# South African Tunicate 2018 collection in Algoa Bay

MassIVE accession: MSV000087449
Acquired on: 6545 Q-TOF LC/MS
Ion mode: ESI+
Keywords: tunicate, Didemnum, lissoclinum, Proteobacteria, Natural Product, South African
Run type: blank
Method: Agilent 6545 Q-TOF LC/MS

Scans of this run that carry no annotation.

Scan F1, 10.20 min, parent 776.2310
#mz,rel_int
341.0199,100
355.0684,88
73.0464,75
223.0623,73
342.0221,45
266.9977,40
281.0506,38
147.0636,30
283.0508,29
207.0346,29
74.0454,26
71.0858,26
356.0757,25
359.0611,23

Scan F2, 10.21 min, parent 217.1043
#mz,rel_int
217.1041,100
57.0691,33
138.0602,9
89.0789,6

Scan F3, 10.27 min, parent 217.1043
#mz,rel_int
80.0486,100
128.0607,84
133.0771,18
80.0723,4

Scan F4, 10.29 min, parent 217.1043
#mz,rel_int
177.1131,100
217.1026,76
88.0781,16
191.2116,10
177.1637,4

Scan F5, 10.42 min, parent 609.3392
#mz,rel_int
609.3374,100
609.6096,3
609.7365,2
609.4362,1

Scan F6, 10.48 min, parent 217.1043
#mz,rel_int
106.0857,100
217.1038,85
176.1176,54
200.1214,20
135.0633,19

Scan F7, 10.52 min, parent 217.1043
#mz,rel_int
119.0727,100
160.1095,76
56.0497,73
119.1144,6
119.1304,2

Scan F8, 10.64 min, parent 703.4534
#mz,rel_int
703.4534,100
145.0761,1

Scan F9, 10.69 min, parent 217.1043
#mz,rel_int
137.0819,100

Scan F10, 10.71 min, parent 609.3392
#mz,rel_int
609.3394,100
609.6592,4
609.4705,1

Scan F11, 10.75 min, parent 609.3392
#mz,rel_int
609.3405,100
311.2926,10

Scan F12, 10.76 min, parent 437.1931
#mz,rel_int
437.1897,100
270.2527,42
161.0984,18
303.1194,12
351.1932,12

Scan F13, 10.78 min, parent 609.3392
#mz,rel_int
609.3405,100
155.1059,18

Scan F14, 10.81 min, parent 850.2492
#mz,rel_int
371.1015,100
355.0698,50
429.0882,28
281.0507,27
445.1204,25
356.0667,24
372.1035,22
223.0632,17
374.0984,14
430.0860,13
447.1152,12
446.1184,12
373.1002,10
519.1363,9

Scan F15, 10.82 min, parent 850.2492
#mz,rel_int
355.0683,100
73.0467,75
356.0710,73
341.0165,45
342.0170,26
266.9957,19
281.0525,17
223.0618,15
357.0708,14
429.0861,12
268.9946,11
224.0672,10
207.0320,10
109.1029,7

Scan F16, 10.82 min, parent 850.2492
#mz,rel_int
73.0464,100
281.0507,38
267.0002,38
355.0688,23
207.0310,20
341.0192,20
282.0538,18
74.0500,13
223.0616,11
147.0652,10
221.0810,9
357.0677,9
75.0433,5
268.9989,5

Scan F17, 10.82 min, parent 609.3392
#mz,rel_int
609.3400,100
564.2065,1

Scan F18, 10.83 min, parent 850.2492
#mz,rel_int
371.0998,100
355.0689,64
281.0486,45
446.1176,35
445.1176,26
503.1093,25
372.0989,24
298.0825,22
519.1319,12
356.0707,12
802.1831,12
593.1468,11
431.0878,10
430.0887,9

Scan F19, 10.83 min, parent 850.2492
#mz,rel_int
355.0684,100
341.0208,55
281.0526,47
356.0722,34
73.0461,33
342.0195,32
266.9995,28
282.0583,18
149.0444,18
207.0315,16
221.0827,15
357.0765,12
149.0583,11
429.0887,11

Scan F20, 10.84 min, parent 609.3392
#mz,rel_int
609.3375,100
279.2798,2

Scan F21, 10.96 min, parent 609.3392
#mz,rel_int
609.3378,100
397.2339,6

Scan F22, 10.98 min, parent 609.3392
#mz,rel_int
609.3429,100
609.5134,6
609.7318,4

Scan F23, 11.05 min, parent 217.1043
#mz,rel_int
136.0746,100
217.1082,57
161.0584,54
136.1194,3

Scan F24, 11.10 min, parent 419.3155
#mz,rel_int
57.0690,100
71.0855,98
85.1008,70
149.0241,37

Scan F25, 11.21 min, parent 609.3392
#mz,rel_int
609.3368,100
609.5443,7
609.6163,4
609.5049,1

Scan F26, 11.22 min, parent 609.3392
#mz,rel_int
609.3375,100
284.2647,23

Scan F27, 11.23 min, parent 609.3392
#mz,rel_int
609.3375,100
281.0511,10

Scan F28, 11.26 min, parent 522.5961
#mz,rel_int
522.5977,100
270.3110,6

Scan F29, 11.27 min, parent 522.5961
#mz,rel_int
522.5907,100
268.2981,41
270.3168,38
71.0843,34
298.3415,18
271.3174,9
270.7682,2

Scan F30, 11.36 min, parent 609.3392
#mz,rel_int
609.3405,100
609.4085,5
609.6137,4
609.6776,1

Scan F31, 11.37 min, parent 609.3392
#mz,rel_int
609.3420,100
281.2692,9

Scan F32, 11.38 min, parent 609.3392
#mz,rel_int
609.3384,100
567.4888,2

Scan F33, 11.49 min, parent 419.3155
#mz,rel_int
149.0217,100
71.0851,83
85.1011,68
57.0693,43

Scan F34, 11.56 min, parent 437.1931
#mz,rel_int
437.1935,100

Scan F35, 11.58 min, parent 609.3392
#mz,rel_int
609.3436,100
115.0373,27
255.2293,19
510.5036,14
375.2126,9
299.1811,5
147.1131,4
255.2606,2

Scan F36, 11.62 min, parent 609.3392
#mz,rel_int
609.3392,100
241.1941,9

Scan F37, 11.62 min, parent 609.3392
#mz,rel_int
609.3393,100
609.5220,3
609.7625,2

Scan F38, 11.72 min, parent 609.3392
#mz,rel_int
73.0467,100
147.0667,77
188.1591,65
328.9619,47
207.0340,34
70.0638,28
400.9820,26
57.0714,26
75.0438,17
386.9469,13
283.0555,10
73.0869,3

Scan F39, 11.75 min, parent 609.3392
#mz,rel_int
609.3399,100
355.0693,19
358.0671,7
281.0479,5
356.0742,4
416.0433,3
295.0959,2
355.1071,1

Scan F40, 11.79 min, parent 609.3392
#mz,rel_int
609.3415,100
73.0458,38
281.0478,22
105.0682,22
147.0673,18
268.0011,11
221.0784,11
355.0691,10
310.3116,8

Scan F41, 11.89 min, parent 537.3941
#mz,rel_int
537.3941,100
281.2491,3

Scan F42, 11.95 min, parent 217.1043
#mz,rel_int
117.0686,100
79.0529,72
120.0796,47
108.0615,4

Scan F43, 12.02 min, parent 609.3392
#mz,rel_int
609.3390,100

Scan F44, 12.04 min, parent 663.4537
#mz,rel_int
495.2648,100
496.2687,63
439.2023,55
57.0695,32
383.1420,15
551.3289,12
497.2716,12
327.0753,12
440.2118,10
607.3896,9
384.1438,9
498.2701,6
151.1102,6
441.2167,4

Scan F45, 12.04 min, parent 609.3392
#mz,rel_int
609.3430,100
357.0691,5

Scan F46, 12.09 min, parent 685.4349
#mz,rel_int
685.4352,100
409.2461,5

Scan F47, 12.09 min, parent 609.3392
#mz,rel_int
609.3398,100
226.9545,3

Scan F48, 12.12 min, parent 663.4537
#mz,rel_int
495.2652,100
439.2033,70
496.2678,45
57.0699,32
383.1411,22
440.2097,18
551.3281,12
441.2064,8
384.1436,6
497.2689,5
327.0804,4
608.3941,4
552.3381,4
495.2115,3

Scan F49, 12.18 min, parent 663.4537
#mz,rel_int
495.2625,100
496.2682,51
439.2052,47
57.0701,13
440.1977,12
327.0789,11
552.3342,9
383.1440,9
551.3290,6
497.2673,5
636.2765,4
383.1770,4
384.1437,3
328.0791,2

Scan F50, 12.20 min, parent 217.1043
#mz,rel_int
160.0869,100
95.0594,74
55.0529,41
95.0973,5

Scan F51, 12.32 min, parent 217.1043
#mz,rel_int
217.1032,100
121.0760,25
178.1594,18

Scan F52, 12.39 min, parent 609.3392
#mz,rel_int
609.3371,100
609.5720,1
609.6407,1

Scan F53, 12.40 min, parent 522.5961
#mz,rel_int
522.5992,100
133.0278,3

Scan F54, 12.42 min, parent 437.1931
#mz,rel_int
437.1926,100

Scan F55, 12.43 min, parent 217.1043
#mz,rel_int
176.1045,100
88.0755,57
217.1028,38

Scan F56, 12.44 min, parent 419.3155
#mz,rel_int
71.0848,100
149.0243,52
57.0690,14
85.1004,13

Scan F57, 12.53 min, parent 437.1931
#mz,rel_int
437.1923,100
371.1570,6

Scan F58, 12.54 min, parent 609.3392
#mz,rel_int
609.3403,100
609.5068,5

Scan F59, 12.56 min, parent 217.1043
#mz,rel_int
137.0943,100
217.1012,79
137.1471,2

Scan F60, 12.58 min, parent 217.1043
#mz,rel_int
217.1013,100

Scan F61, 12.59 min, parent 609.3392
#mz,rel_int
609.3403,100
156.1373,6

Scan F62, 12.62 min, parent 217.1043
#mz,rel_int
121.0631,100
133.0999,63
121.0999,62

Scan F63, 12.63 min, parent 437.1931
#mz,rel_int
437.1926,100
239.1490,6

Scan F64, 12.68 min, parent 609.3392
#mz,rel_int
609.3376,100
67.0529,17

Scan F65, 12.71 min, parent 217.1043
#mz,rel_int
88.0751,100
200.1255,42
109.1012,41
217.1025,19
88.1054,2

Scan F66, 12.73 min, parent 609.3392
#mz,rel_int
609.3417,100
74.0960,10

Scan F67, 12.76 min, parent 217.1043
#mz,rel_int
150.1086,100
109.0749,58
217.1024,25

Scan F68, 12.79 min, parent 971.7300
#mz,rel_int
971.7326,100
927.5098,8
257.2217,4
787.5667,4
840.3702,1
700.9434,1

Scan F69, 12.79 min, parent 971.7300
#mz,rel_int
971.7275,100
309.2794,15
402.1491,13
942.7703,10
361.1773,9
939.7230,8
715.5271,7
365.0167,7
565.5693,5
562.4203,4

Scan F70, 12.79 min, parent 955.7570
#mz,rel_int
955.7563,100
657.5078,1

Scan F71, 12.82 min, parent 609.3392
#mz,rel_int
609.3385,100
576.4222,2

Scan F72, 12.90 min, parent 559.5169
#mz,rel_int
559.5174,100
127.1109,12

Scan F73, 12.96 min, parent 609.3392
#mz,rel_int
609.3383,100
457.1919,3

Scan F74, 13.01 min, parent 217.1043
#mz,rel_int
101.0588,100
178.1060,62
217.1075,4

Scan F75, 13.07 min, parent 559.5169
#mz,rel_int
559.5129,100
281.2925,11
422.3582,6
255.2276,6
514.3352,6
397.2129,4
81.0706,4

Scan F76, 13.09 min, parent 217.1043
#mz,rel_int
217.1054,100
161.0565,72
173.0917,70
136.0874,55
161.0899,38
161.1100,5

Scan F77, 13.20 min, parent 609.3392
#mz,rel_int
609.3421,100
609.6250,2
609.8309,1
609.4620,1

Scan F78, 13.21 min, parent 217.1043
#mz,rel_int
150.0900,100
135.0724,92
119.0852,79
150.0660,53
150.1415,3

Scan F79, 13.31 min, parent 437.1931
#mz,rel_int
437.1934,100
393.2611,2

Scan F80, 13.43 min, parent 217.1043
#mz,rel_int
96.0805,100
138.0764,44
217.1057,11
96.1234,4

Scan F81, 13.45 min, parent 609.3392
#mz,rel_int
609.3383,100
355.0670,2

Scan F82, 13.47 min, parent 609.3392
#mz,rel_int
609.3390,100
151.1469,8

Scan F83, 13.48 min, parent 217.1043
#mz,rel_int
161.1053,100
217.1054,62
161.1302,2

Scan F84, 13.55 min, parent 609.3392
#mz,rel_int
609.3395,100
74.0946,6

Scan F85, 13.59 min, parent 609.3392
#mz,rel_int
609.3393,100

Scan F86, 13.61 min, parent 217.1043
#mz,rel_int
60.0230,100
79.0537,97
186.1010,68
67.0270,56
136.0870,9
79.0936,2

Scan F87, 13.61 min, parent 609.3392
#mz,rel_int
609.3419,100
609.5695,2
609.7622,1

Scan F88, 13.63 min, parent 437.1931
#mz,rel_int
437.1933,100
406.2334,3

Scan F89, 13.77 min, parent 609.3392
#mz,rel_int
609.3397,100
301.2163,1

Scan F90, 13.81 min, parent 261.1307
#mz,rel_int
261.1324,100
205.1091,48
83.0857,37

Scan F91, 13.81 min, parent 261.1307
#mz,rel_int
70.0279,100
222.9886,80
84.0805,77
246.1238,73
177.1287,41
